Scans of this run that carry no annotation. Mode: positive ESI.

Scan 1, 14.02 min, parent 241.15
100.112 / 42
114.091 / 130
120.024 / 102
143.118 / 77
205.134 / 82
222.960 / 31
222.993 / 211
223.030 / 37
223.144 / 1000
223.977 / 134
224.128 / 359

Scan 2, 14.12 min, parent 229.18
51.045 / 49
58.064 / 73
67.941 / 45
102.937 / 50
104.882 / 45
120.024 / 1000
128.110 / 63
138.034 / 56
138.092 / 47
159.851 / 61
163.910 / 46
183.959 / 55
184.177 / 47
209.166 / 221
211.049 / 100
211.172 / 681
211.955 / 47
218.943 / 149

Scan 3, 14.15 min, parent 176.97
56.920 / 33
91.021 / 37
97.056 / 40
107.978 / 38
120.024 / 535
129.931 / 59
134.069 / 34
150.976 / 46
157.922 / 43
159.071 / 1000

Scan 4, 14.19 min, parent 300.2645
79.036 / 44
86.982 / 49
89.014 / 50
120.024 / 573
129.860 / 44
150.169 / 46
173.873 / 58
207.905 / 47
225.154 / 49
227.176 / 116
250.858 / 52
255.168 / 48
257.862 / 51
281.881 / 99
281.978 / 58
282.875 / 1000
285.919 / 72

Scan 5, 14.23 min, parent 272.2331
120.024 / 235
128.143 / 132
129.147 / 82
227.037 / 30
228.123 / 36
229.981 / 50
230.990 / 60
238.200 / 63
254.988 / 41
255.134 / 100
255.170 / 66
255.208 / 70
256.117 / 36
256.174 / 1000
256.211 / 97

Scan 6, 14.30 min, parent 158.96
51.980 / 32
70.896 / 33
71.054 / 36
83.962 / 35
96.961 / 162
97.040 / 32
100.112 / 52
110.018 / 32
114.091 / 126
120.024 / 409
124.908 / 35
140.107 / 305
140.852 / 42
140.953 / 1000
141.110 / 145
142.123 / 175
158.963 / 791

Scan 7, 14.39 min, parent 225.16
98.096 / 220
100.112 / 32
120.024 / 88
126.092 / 102
143.118 / 1000
196.133 / 87
196.962 / 88
207.149 / 462
208.133 / 136

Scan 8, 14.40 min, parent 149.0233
60.952 / 56
66.940 / 55
81.047 / 77
89.004 / 55
115.050 / 107
120.024 / 1000
131.045 / 97
131.076 / 143
133.015 / 103

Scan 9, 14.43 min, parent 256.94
120.024 / 159
211.042 / 664
212.128 / 87
229.053 / 1000
230.942 / 43
239.037 / 40
239.139 / 178
239.175 / 48
240.123 / 259
246.937 / 41

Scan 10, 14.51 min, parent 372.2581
327.201 / 1000
337.212 / 183
354.239 / 438
355.223 / 371

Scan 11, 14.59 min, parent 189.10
55.998 / 38
60.022 / 41
60.942 / 37
66.889 / 38
76.961 / 36
87.863 / 32
103.989 / 33
109.885 / 45
120.024 / 407
127.964 / 50
133.003 / 36
143.996 / 57
145.042 / 1000
148.909 / 43
167.803 / 34
171.023 / 39
172.129 / 101
175.836 / 42
176.895 / 45
187.133 / 40

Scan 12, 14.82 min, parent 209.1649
82.065 / 38
83.085 / 56
84.081 / 33
96.081 / 56
98.096 / 32
100.112 / 881
110.060 / 111
127.087 / 624
139.087 / 1000
192.138 / 93
209.165 / 65

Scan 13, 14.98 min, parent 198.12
62.013 / 38
65.066 / 37
73.105 / 42
116.106 / 40
120.024 / 353
123.932 / 41
153.911 / 86
161.846 / 37
166.179 / 37
169.930 / 1000
170.914 / 122
171.922 / 101
177.935 / 105
180.102 / 56
180.150 / 170
180.935 / 84
181.097 / 51
181.917 / 91
185.901 / 74
192.012 / 39
193.930 / 265
195.945 / 162

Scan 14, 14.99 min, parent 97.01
54.005 / 46
71.884 / 60
77.010 / 54
78.997 / 1000
81.948 / 58
90.999 / 55
97.008 / 140

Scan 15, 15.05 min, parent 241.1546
96.081 / 42
100.112 / 41
113.107 / 32
114.091 / 124
120.024 / 53
143.118 / 90
197.165 / 48
205.134 / 101
222.959 / 30
222.993 / 112
223.144 / 1000
223.977 / 76
224.128 / 336

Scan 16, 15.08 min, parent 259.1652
98.096 / 41
100.112 / 101
114.091 / 146
114.128 / 581
120.024 / 97
131.154 / 262
143.118 / 34
156.138 / 32
180.139 / 40
209.165 / 42
210.149 / 78
214.144 / 194
223.145 / 62
223.181 / 407
224.128 / 69
225.160 / 43
241.155 / 546
241.191 / 239
242.139 / 1000

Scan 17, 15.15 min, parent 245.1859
100.112 / 166
117.139 / 77
199.962 / 38
209.165 / 1000
210.149 / 83
210.168 / 37
227.176 / 604
228.179 / 36

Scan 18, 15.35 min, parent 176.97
50.975 / 67
65.046 / 67
70.028 / 57
79.890 / 61
109.127 / 69
120.024 / 478
129.926 / 64
132.002 / 72
140.846 / 74
145.054 / 59
159.071 / 1000

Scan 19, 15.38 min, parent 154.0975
84.081 / 182
111.092 / 276
126.103 / 117
127.087 / 95
137.071 / 1000

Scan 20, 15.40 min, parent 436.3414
120.024 / 343
149.023 / 63
163.128 / 45
165.867 / 49
212.817 / 48
226.191 / 73
227.196 / 56
230.886 / 49
249.974 / 40
292.751 / 49
336.228 / 68
337.232 / 263
370.124 / 46
375.837 / 79
391.284 / 1000
392.837 / 54
418.320 / 59

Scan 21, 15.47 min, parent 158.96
54.903 / 68
80.892 / 64
94.984 / 65
96.961 / 360
101.079 / 59
104.898 / 69
113.059 / 91
114.011 / 62
114.091 / 268
114.971 / 129
115.094 / 72
120.024 / 457
124.967 / 78
128.950 / 72
138.090 / 68
140.107 / 573
140.953 / 1000
141.111 / 230
142.045 / 89
142.123 / 77
155.917 / 60
158.963 / 762

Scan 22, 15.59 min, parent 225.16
81.070 / 37
98.096 / 849
100.112 / 52
105.033 / 54
115.123 / 30
117.139 / 39
120.024 / 164
143.118 / 147
147.044 / 85
178.123 / 32
196.133 / 269
196.962 / 122
197.165 / 75
198.149 / 69
207.149 / 1000
208.133 / 471

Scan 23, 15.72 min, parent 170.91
69.048 / 83
74.027 / 89
80.080 / 83
88.111 / 92
103.129 / 81
106.847 / 97
108.926 / 90
113.973 / 83
117.996 / 86
120.024 / 1000
133.982 / 80
152.904 / 182
153.091 / 90
153.102 / 104
154.110 / 125

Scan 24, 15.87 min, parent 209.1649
82.065 / 42
83.086 / 59
84.081 / 42
96.081 / 57
98.096 / 41
100.112 / 988
110.060 / 111
122.060 / 31
127.087 / 635
139.087 / 1000
192.138 / 94
209.165 / 64

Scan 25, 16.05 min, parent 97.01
51.011 / 65
54.918 / 68
63.093 / 80
78.997 / 1000
85.949 / 71
89.945 / 71
94.961 / 65
97.008 / 105

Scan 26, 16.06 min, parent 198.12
94.960 / 38
110.060 / 33
116.107 / 56
120.024 / 250
153.911 / 65
154.134 / 68
158.963 / 73
162.102 / 34
169.930 / 1000
170.914 / 199
171.922 / 97
177.935 / 47
180.139 / 41
180.150 / 158
180.935 / 79
181.097 / 88
181.918 / 77
185.901 / 76
187.819 / 33
187.940 / 76
193.930 / 245
195.946 / 216

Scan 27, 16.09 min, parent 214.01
67.934 / 51
114.055 / 57
114.091 / 78
118.111 / 41
120.024 / 304
122.020 / 38
141.896 / 39
158.028 / 58
168.948 / 608
186.011 / 363
186.958 / 509
191.099 / 38
195.945 / 53
196.133 / 1000
199.877 / 38
204.021 / 131

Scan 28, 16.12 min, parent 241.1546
100.112 / 38
113.107 / 37
114.091 / 117
120.024 / 42
128.071 / 30
143.118 / 83
197.165 / 37
205.134 / 90
213.160 / 135
222.959 / 39
222.993 / 110
223.144 / 1000
223.977 / 59
224.128 / 334

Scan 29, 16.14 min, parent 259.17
98.096 / 34
100.112 / 45
114.091 / 169
120.024 / 124
128.071 / 60
214.144 / 108
223.144 / 62
224.128 / 56
241.155 / 787
242.139 / 1000

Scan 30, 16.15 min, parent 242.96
100.112 / 39
120.024 / 97
127.123 / 39
173.123 / 67
181.930 / 224
193.139 / 1000
196.954 / 797
197.165 / 36
197.961 / 124
198.969 / 44
207.149 / 73
214.964 / 105
215.152 / 186
224.148 / 51
225.131 / 59
225.160 / 367
225.978 / 75
226.144 / 821
227.936 / 246

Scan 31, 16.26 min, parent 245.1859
100.112 / 166
117.139 / 68
120.024 / 38
147.043 / 47
199.962 / 101
209.165 / 1000
210.149 / 76
210.168 / 53
227.176 / 631
228.123 / 86
228.159 / 51
228.179 / 45

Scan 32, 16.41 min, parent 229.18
100.112 / 52
120.024 / 113
209.165 / 256
211.042 / 44
211.172 / 1000

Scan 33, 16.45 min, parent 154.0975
84.081 / 183
111.092 / 266
126.103 / 119
127.087 / 80
137.071 / 1000

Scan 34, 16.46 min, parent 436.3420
117.873 / 37
117.995 / 61
120.023 / 203
127.019 / 39
156.064 / 46
156.993 / 54
164.832 / 53
167.047 / 39
194.863 / 42
226.191 / 62
313.006 / 42
336.228 / 90
337.231 / 293
353.295 / 42
356.129 / 43
361.159 / 57
375.837 / 62
391.285 / 1000
404.996 / 48

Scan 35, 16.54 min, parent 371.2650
227.175 / 37
244.202 / 116
336.228 / 78
337.212 / 278
353.255 / 61
354.239 / 1000

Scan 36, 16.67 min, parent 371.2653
244.202 / 65
245.206 / 59
337.213 / 84
337.230 / 62
338.216 / 235
354.239 / 317
355.242 / 1000

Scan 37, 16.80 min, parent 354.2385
209.165 / 65
210.149 / 158
227.175 / 60
228.159 / 45
336.228 / 448
337.212 / 1000

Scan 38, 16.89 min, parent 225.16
98.096 / 746
105.033 / 80
117.139 / 41
120.024 / 218
143.118 / 134
147.044 / 96
178.123 / 36
196.133 / 221
196.962 / 87
197.165 / 501
198.149 / 60
207.149 / 1000
208.133 / 424
225.161 / 42

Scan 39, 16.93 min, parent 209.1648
83.085 / 52
84.081 / 34
96.081 / 56
100.112 / 923
110.060 / 116
127.087 / 638
139.087 / 1000
192.138 / 91
209.165 / 49

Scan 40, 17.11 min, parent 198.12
105.077 / 34
116.107 / 55
120.024 / 217
153.911 / 66
169.930 / 1000
170.914 / 149
171.922 / 63
177.935 / 34
180.150 / 147
180.935 / 45
181.097 / 41
181.917 / 49
183.894 / 44
185.901 / 36
193.930 / 162
195.946 / 164

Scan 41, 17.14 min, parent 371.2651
227.175 / 37
244.202 / 74
245.205 / 66
336.228 / 41
337.212 / 218
338.216 / 248
354.239 / 653
355.242 / 1000

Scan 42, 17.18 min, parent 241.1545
100.112 / 40
113.107 / 44
114.091 / 153
120.024 / 89
128.071 / 35
143.118 / 70
194.958 / 56
205.134 / 45
213.160 / 59
222.960 / 76
222.993 / 213
223.144 / 1000
223.977 / 105
224.128 / 381

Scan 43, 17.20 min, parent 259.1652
114.091 / 194
120.024 / 95
128.071 / 56
152.071 / 32
180.138 / 41
214.144 / 114
223.144 / 68
224.128 / 46
240.960 / 33
241.155 / 625
242.139 / 1000

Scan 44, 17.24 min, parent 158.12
96.961 / 39
106.992 / 125
113.060 / 61
114.091 / 364
116.976 / 132
120.024 / 156
140.107 / 1000
140.953 / 36

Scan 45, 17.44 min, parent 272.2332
94.886 / 60
107.970 / 59
113.977 / 61
117.106 / 65
120.024 / 316
183.112 / 57
201.974 / 96
228.122 / 121
229.981 / 1000
230.989 / 441
251.203 / 66
255.134 / 202
256.174 / 764

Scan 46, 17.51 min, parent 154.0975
84.081 / 173
111.092 / 255
126.103 / 111
127.087 / 90
137.071 / 1000

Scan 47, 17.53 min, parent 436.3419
120.024 / 97
125.017 / 66
134.840 / 68
136.031 / 65
168.181 / 69
172.848 / 65
195.119 / 63
209.161 / 81
226.190 / 97
227.195 / 118
227.284 / 67
269.708 / 63
312.258 / 73
336.229 / 227
337.231 / 220
384.143 / 64
391.284 / 1000
395.392 / 62
418.322 / 124

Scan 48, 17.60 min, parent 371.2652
227.175 / 34
244.202 / 113
336.228 / 79
337.212 / 280
353.255 / 60
354.239 / 1000

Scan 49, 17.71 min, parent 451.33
207.149 / 112
323.281 / 63
324.265 / 118
336.228 / 33
354.239 / 31
433.318 / 1000
451.328 / 63

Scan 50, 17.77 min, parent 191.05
57.895 / 42
69.068 / 35
98.977 / 89
100.992 / 43
109.018 / 33
116.987 / 431
119.003 / 187
120.024 / 198
126.971 / 41
129.959 / 954
144.166 / 40
144.982 / 1000
145.027 / 49
145.990 / 833
146.998 / 134
162.992 / 96
175.049 / 184
175.921 / 52
175.964 / 214

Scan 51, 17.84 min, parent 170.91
51.983 / 141
70.946 / 235
76.916 / 174
89.019 / 146
120.024 / 1000
152.903 / 459
153.090 / 216
158.834 / 182

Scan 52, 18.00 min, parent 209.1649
82.065 / 39
83.086 / 56
84.081 / 49
96.081 / 58
98.096 / 34
100.112 / 1000
110.060 / 124
127.087 / 652
139.087 / 992
192.138 / 105
209.165 / 61

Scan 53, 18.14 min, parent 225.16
96.081 / 31
98.096 / 966
105.033 / 47
120.024 / 159
143.118 / 152
147.044 / 76
178.123 / 31
179.911 / 30
190.124 / 39
196.133 / 294
196.962 / 71
197.165 / 87
198.149 / 68
207.149 / 1000
208.133 / 458

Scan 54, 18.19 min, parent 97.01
56.926 / 59
73.024 / 64
78.997 / 1000
89.997 / 61
97.008 / 142

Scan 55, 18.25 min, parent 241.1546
96.081 / 32
113.107 / 43
114.091 / 120
120.024 / 41
143.118 / 62
197.165 / 46
205.134 / 101
213.160 / 37
222.959 / 46
222.993 / 74
223.144 / 1000
223.977 / 35
224.128 / 343

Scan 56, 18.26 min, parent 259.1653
100.112 / 58
114.091 / 222
120.024 / 160
128.070 / 33
136.005 / 33
156.139 / 38
180.138 / 47
209.165 / 182
214.144 / 115
223.144 / 81
224.129 / 46
227.175 / 82
241.155 / 535
241.896 / 33
242.139 / 1000

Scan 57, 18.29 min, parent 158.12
96.961 / 68
106.992 / 127
113.060 / 107
114.091 / 382
116.976 / 95
120.023 / 55
140.107 / 1000
140.952 / 33

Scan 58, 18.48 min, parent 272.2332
86.866 / 36
120.023 / 140
126.139 / 33
134.044 / 41
174.004 / 35
192.004 / 41
194.079 / 36
195.089 / 59
228.001 / 50
229.981 / 1000
230.989 / 475
245.249 / 34
255.134 / 64
255.170 / 97
255.995 / 39
256.118 / 57
256.174 / 456
259.137 / 35

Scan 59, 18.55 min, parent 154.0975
84.081 / 201
111.092 / 312
126.103 / 99
127.087 / 101
137.071 / 1000

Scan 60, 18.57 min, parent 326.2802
182.190 / 111
199.217 / 108
209.165 / 48
210.149 / 38
308.270 / 1000
309.253 / 44
309.273 / 45

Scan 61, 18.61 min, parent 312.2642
100.112 / 94
120.024 / 238
139.954 / 38
160.105 / 39
166.159 / 64
167.060 / 38
168.175 / 1000
185.201 / 128
209.165 / 832
210.148 / 101
223.922 / 38
225.935 / 40
227.176 / 336
244.202 / 745
245.976 / 38
267.142 / 67
277.227 / 76
289.762 / 41
294.254 / 141
294.971 / 112
295.238 / 558
307.219 / 40

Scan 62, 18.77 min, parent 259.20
100.112 / 225
114.091 / 65
117.139 / 49
120.024 / 37
209.165 / 1000
210.149 / 130
223.144 / 35
227.175 / 541
241.155 / 230
242.139 / 487
242.175 / 47

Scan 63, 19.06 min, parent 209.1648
82.065 / 39
83.085 / 51
84.081 / 44
96.081 / 56
98.096 / 30
100.112 / 946
110.060 / 119
127.087 / 637
139.087 / 1000
192.138 / 100
209.165 / 55

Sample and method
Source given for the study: environmental samples
Acquired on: LTQ Orbitrap Velos Pro
Preparation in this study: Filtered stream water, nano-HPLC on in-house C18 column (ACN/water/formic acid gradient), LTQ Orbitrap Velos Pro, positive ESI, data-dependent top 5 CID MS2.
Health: hydraulic fracturing impacted
Material: stream water
Treatment: DBNPA biocide
Microcosm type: biotic
Time: day 7
Setting: Laurel stream
Study: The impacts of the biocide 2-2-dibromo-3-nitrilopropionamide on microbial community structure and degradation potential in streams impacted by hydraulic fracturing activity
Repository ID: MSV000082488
